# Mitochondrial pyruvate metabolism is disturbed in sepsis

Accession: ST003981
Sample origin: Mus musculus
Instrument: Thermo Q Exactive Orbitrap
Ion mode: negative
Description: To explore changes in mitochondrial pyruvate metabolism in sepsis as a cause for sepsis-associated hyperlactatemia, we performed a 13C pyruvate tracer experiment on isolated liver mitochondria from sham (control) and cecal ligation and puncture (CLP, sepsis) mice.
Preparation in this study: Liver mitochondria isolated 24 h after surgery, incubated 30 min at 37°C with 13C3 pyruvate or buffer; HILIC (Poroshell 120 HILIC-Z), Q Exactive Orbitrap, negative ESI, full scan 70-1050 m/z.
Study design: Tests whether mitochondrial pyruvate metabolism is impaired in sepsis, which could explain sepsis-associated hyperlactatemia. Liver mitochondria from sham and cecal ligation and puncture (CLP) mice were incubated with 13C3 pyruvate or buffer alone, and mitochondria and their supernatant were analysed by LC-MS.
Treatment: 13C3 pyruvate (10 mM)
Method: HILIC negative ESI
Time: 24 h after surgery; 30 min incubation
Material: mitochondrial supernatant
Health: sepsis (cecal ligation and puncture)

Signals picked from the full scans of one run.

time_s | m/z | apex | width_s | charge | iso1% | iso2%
1003 | 116.921 | 3.3e6 | 26 | - | - | -
1003 | 147.030 | 1.1e6 | 6 | - | - | -
1003 | 160.106 | 4.1e6 | 38 | 1 | 4 | -
1003 | 224.129 | 3.4e6 | 42 | - | - | -
1003 | 352.156 | 2.5e6 | 389 | - | - | -
1003 | 241.105 | 7.9e5 | 39 | - | - | -
1005 | 225.132 | 4.4e5 | 41 | - | - | -
1009 | 159.106 | 3.4e5 | 10 | - | - | -
1010 | 258.134 | 2.1e6 | 45 | - | - | -
1010 | 147.030 | 1.0e6 | 10 | - | - | -
1011 | 159.030 | 9.8e6 | 33 | 1 | 7 | 1
1011 | 115.040 | 5.9e6 | 435 | - | - | -
1011 | 125.024 | 1.1e6 | 55 | - | - | -
1011 | 97.029 | 1.0e6 | 39 | - | - | -
1013 | 189.040 | 3.0e5 | 30 | - | - | -
1022 | 129.056 | 1.0e7 | 19 | - | - | -
1023 | 181.009 | 4.2e5 | 354 | - | - | -
1026 | 147.030 | 1.1e6 | 12 | - | - | -
1027 | 284.113 | 8.4e5 | 40 | - | - | -
1033 | 144.067 | 6.2e6 | 41 | - | - | -
1036 | 100.934 | 7.8e6 | 24 | - | - | -
1036 | 246.980 | 3.3e5 | 146 | - | - | -
1038 | 116.072 | 3.1e5 | 41 | - | - | -
1038 | 226.069 | 7.4e5 | 38 | - | - | -
1039 | 145.070 | 4.2e5 | 38 | - | - | -
1039 | 286.238 | 4.1e5 | 48 | - | - | -
1040 | 147.030 | 1.1e6 | 19 | - | - | -
1042 | 100.934 | 7.8e6 | 6 | - | - | -
1042 | 145.087 | 7.3e6 | 17 | - | - | -
1047 | 170.082 | 7.9e6 | 48 | 1 | 9 | -
1048 | 286.128 | 1.1e6 | 55 | - | - | -
1048 | 147.030 | 9.3e5 | 3 | - | - | -
1048 | 145.087 | 9.9e6 | 6 | - | - | -
1050 | 146.090 | 8.2e5 | 39 | - | - | -
1052 | 282.097 | 7.7e5 | 34 | - | - | -
1053 | 161.046 | 3.4e6 | 172 | - | - | -
1055 | 145.087 | 1.0e7 | 22 | - | - | -
1060 | 100.934 | 7.6e6 | 9 | - | - | -
1060 | 175.097 | 6.5e6 | 47 | - | - | -
1062 | 165.019 | 2.1e6 | 28 | 1 | 8 | -
1063 | 144.111 | 3.1e5 | 34 | - | - | -
1063 | 187.097 | 4.4e6 | 86 | - | - | -
1063 | 176.101 | 5.8e5 | 45 | - | - | -
1066 | 274.165 | 1.1e6 | 61 | - | - | -
1066 | 143.108 | 3.4e6 | 43 | - | - | -
1066 | 182.118 | 1.5e6 | 57 | - | - | -
1066 | 159.066 | 1.4e6 | 67 | - | - | -
1066 | 188.101 | 4.4e5 | 43 | - | - | -
1067 | 129.056 | 1.0e7 | 6 | - | - | -
1067 | 167.035 | 1.1e6 | 29 | - | - | -
1068 | 286.165 | 2.4e6 | 69 | 1 | 16 | -
1069 | 238.071 | 3.7e5 | 33 | - | - | -
1070 | 303.191 | 4.3e5 | 86 | - | - | -
1071 | 138.092 | 3.2e5 | 89 | - | - | -
1072 | 129.056 | 1.0e7 | 19 | - | - | -
1073 | 100.934 | 7.5e6 | 14 | - | - | -
1073 | 157.051 | 1.5e6 | 36 | - | - | -
1073 | 147.030 | 1.1e6 | 26 | - | - | -
1073 | 236.092 | 5.0e5 | 51 | - | - | -
1073 | 141.019 | 4.5e5 | 8 | - | - | -
1077 | 147.030 | 1.0e6 | 5 | - | - | -
1077 | 128.108 | 8.4e5 | 38 | - | - | -
1082 | 147.030 | 9.5e5 | 3 | - | - | -
1084 | 205.035 | 3.9e5 | 31 | - | - | -
1088 | 147.030 | 1.0e6 | 2 | - | - | -
1089 | 243.123 | 4.0e5 | 47 | - | - | -
1090 | 240.124 | 1.1e6 | 59 | - | - | -
1098 | 243.171 | 4.0e5 | 58 | - | - | -
1102 | 147.030 | 1.1e6 | 21 | - | - | -
1103 | 143.071 | 2.7e6 | 49 | 1 | 8 | -
1103 | 137.024 | 1.6e6 | 31 | - | - | -
1106 | 195.150 | 5.7e5 | 51 | - | - | -
1111 | 219.087 | 3.8e5 | 29 | - | - | -
1111 | 169.012 | 3.4e5 | 171 | - | - | -
1112 | 228.087 | 5.6e5 | 63 | - | - | -
1112 | 147.030 | 1.1e6 | 6 | - | - | -
1117 | 230.139 | 7.1e5 | 45 | 1 | 17 | -
1118 | 154.051 | 1.1e6 | 31 | - | - | -
1118 | 147.030 | 1.0e6 | 4 | - | - | -
1120 | 203.092 | 3.1e5 | 51 | - | - | -
1124 | 201.025 | 4.2e5 | 151 | - | - | -
1124 | 186.113 | 4.0e6 | 49 | 1 | 10 | -
1124 | 231.087 | 4.7e5 | 33 | - | - | -
1125 | 155.002 | 5.9e6 | 183 | - | - | -
1126 | 147.030 | 1.1e6 | 6 | - | - | -
1133 | 147.030 | 1.3e6 | 6 | - | - | -
1133 | 282.170 | 3.5e5 | 49 | - | - | -
1137 | 131.046 | 5.3e5 | 49 | - | - | -
1137 | 119.025 | 3.1e5 | 429 | - | - | -
1140 | 178.087 | 1.4e6 | 48 | 1 | 12 | -
1140 | 212.092 | 1.2e6 | 138 | - | - | -
1140 | 147.030 | 1.1e6 | 9 | - | - | -
1140 | 273.181 | 3.6e5 | 93 | - | - | -
1140 | 155.002 | 5.7e6 | 150 | - | - | -
1141 | 225.160 | 4.9e5 | 41 | - | - | -
1147 | 260.186 | 3.6e5 | 71 | - | - | -
1149 | 296.185 | 6.4e5 | 79 | - | - | -
1159 | 147.030 | 1.2e6 | 8 | - | - | -
1159 | 221.139 | 3.7e5 | 77 | - | - | -
1159 | 239.089 | 3.3e5 | 42 | - | - | -
1159 | 99.082 | 1.2e6 | 35 | - | - | -
1162 | 260.149 | 1.2e6 | 68 | - | - | -
1163 | 272.186 | 3.3e5 | 62 | - | - | -
1165 | 282.134 | 5.2e5 | 40 | - | - | -
1167 | 171.066 | 5.5e6 | 27 | - | - | -
1167 | 285.181 | 5.2e5 | 56 | - | - | -
1167 | 239.140 | 1.2e6 | 38 | 1 | 15 | -
1167 | 169.062 | 9.0e5 | 27 | - | - | -
1167 | 240.087 | 6.8e5 | 33 | - | - | -
1167 | 163.040 | 6.6e5 | 35 | - | - | -
1170 | 113.097 | 5.9e6 | 6 | - | - | -
1170 | 172.070 | 4.6e5 | 27 | - | - | -
1170 | 141.019 | 4.2e5 | 7 | - | - | -
1173 | 203.128 | 6.2e5 | 78 | - | - | -
1174 | 353.160 | 3.6e5 | 19 | - | - | -
1175 | 172.098 | 4.8e6 | 133 | 1 | 9 | -
1175 | 147.030 | 1.2e6 | 8 | - | - | -
1178 | 141.092 | 2.5e6 | 122 | - | - | -
1181 | 187.097 | 5.6e6 | 30 | 1 | 10 | -
1181 | 286.238 | 9.0e5 | 55 | 1 | 19 | -
1181 | 199.097 | 5.0e5 | 41 | - | - | -
1185 | 135.045 | 5.1e6 | 22 | - | - | -
1186 | 147.030 | 1.2e6 | 9 | - | - | -
1186 | 222.149 | 6.2e5 | 101 | - | - | -
1186 | 97.066 | 3.8e5 | 45 | - | - | -
1189 | 114.101 | 1.1e6 | 28 | - | - | -
1189 | 195.100 | 7.5e5 | 23 | - | - | -
1189 | 136.048 | 4.5e5 | 20 | - | - | -
1193 | 141.019 | 5.4e5 | 16 | - | - | -
1195 | 252.087 | 4.4e5 | 28 | - | - | -
1197 | 103.040 | 6.0e6 | 270 | - | - | -
1197 | 171.103 | 4.7e6 | 37 | 1 | 10 | -
1197 | 250.108 | 4.4e6 | 35 | 1 | 14 | -
1197 | 185.129 | 4.1e5 | 44 | - | - | -
1199 | 147.030 | 1.2e6 | 6 | - | - | -
1200 | 187.117 | 3.9e5 | 31 | - | - | -
1201 | 100.077 | 4.8e5 | 27 | - | - | -
1205 | 147.041 | 1.3e6 | 23 | - | - | -
1208 | 215.111 | 3.3e5 | 45 | - | - | -
1209 | 169.087 | 1.4e6 | 116 | - | - | -
1210 | 214.108 | 2.8e6 | 46 | - | - | -
1211 | 198.113 | 2.6e6 | 41 | - | - | -
1211 | 147.030 | 1.3e6 | 6 | - | - | -
1211 | 154.124 | 1.2e6 | 21 | - | - | -
1212 | 125.097 | 8.6e5 | 83 | - | - | -
1213 | 399.322 | 3.5e5 | 28 | - | - | -
1215 | 256.227 | 9.0e5 | 38 | 1 | 16 | -
1216 | 147.030 | 1.2e6 | 3 | - | - | -
1216 | 224.165 | 3.8e5 | 36 | - | - | -
1217 | 290.196 | 3.1e5 | 96 | - | - | -
1219 | 147.030 | 1.3e6 | 6 | - | - | -
1219 | 246.170 | 3.2e5 | 51 | - | - | -
1221 | 189.077 | 6.4e5 | 40 | - | - | -
1222 | 201.132 | 5.2e5 | 28 | - | - | -
1224 | 200.129 | 4.6e6 | 32 | - | - | -
1225 | 353.160 | 3.1e5 | 9 | - | - | -
1230 | 298.201 | 5.2e5 | 44 | - | - | -
1231 | 147.030 | 1.2e6 | 13 | - | - | -
1232 | 287.196 | 3.7e5 | 86 | - | - | -
1240 | 227.176 | 3.9e5 | 60 | - | - | -
1240 | 353.159 | 3.1e5 | 6 | - | - | -
1241 | 182.118 | 6.9e6 | 41 | - | - | -
1241 | 147.030 | 1.2e6 | 10 | - | - | -
1242 | 272.113 | 1.2e6 | 52 | - | - | -
1243 | 183.122 | 7.7e5 | 39 | - | - | -
1244 | 159.099 | 8.6e5 | 12 | - | - | -
1245 | 369.175 | 3.1e5 | 24 | - | - | -
1246 | 241.105 | 1.7e6 | 24 | - | - | -
1246 | 161.109 | 4.7e5 | 21 | - | - | -
1248 | 219.102 | 4.0e5 | 23 | - | - | -
1249 | 147.030 | 1.2e6 | 3 | - | - | -
1249 | 319.211 | 3.9e5 | 14 | - | - | -
1249 | 179.035 | 3.5e5 | 32 | - | - | -
1251 | 159.106 | 8.8e5 | 9 | - | - | -
1251 | 243.142 | 5.0e5 | 28 | - | - | -
1252 | 184.098 | 3.7e6 | 28 | 1 | 11 | -
1252 | 168.103 | 9.0e5 | 47 | - | - | -
1252 | 147.030 | 1.1e6 | 4 | - | - | -
1253 | 124.113 | 3.1e5 | 20 | - | - | -
1254 | 295.201 | 1.0e6 | 28 | - | - | -
1254 | 280.210 | 7.2e5 | 25 | - | - | -
1255 | 339.227 | 2.3e6 | 25 | 1 | 21 | -
1255 | 353.160 | 3.1e5 | 17 | - | - | -
1256 | 279.207 | 3.8e6 | 25 | - | - | -
1257 | 256.118 | 2.4e6 | 129 | - | - | -
1257 | 253.119 | 8.7e5 | 22 | - | - | -
1257 | 122.061 | 8.1e5 | 53 | - | - | -
1257 | 126.092 | 4.2e5 | 41 | - | - | -
1258 | 168.067 | 1.2e6 | 71 | - | - | -
1260 | 187.117 | 7.6e5 | 31 | - | - | -
1260 | 137.085 | 6.9e5 | 25 | - | - | -
1260 | 257.122 | 3.5e5 | 47 | - | - | -
1264 | 186.113 | 7.8e6 | 33 | - | - | -
1264 | 313.212 | 1.7e6 | 33 | 1 | 20 | -
1264 | 115.076 | 1.6e6 | 37 | - | - | -
1265 | 253.191 | 8.3e5 | 29 | - | - | -
1265 | 259.137 | 5.2e5 | 29 | - | - | -
1265 | 216.087 | 3.3e5 | 27 | - | - | -
1266 | 353.159 | 3.4e5 | 6 | - | - | -
1266 | 186.031 | 4.9e5 | 28 | - | - | -
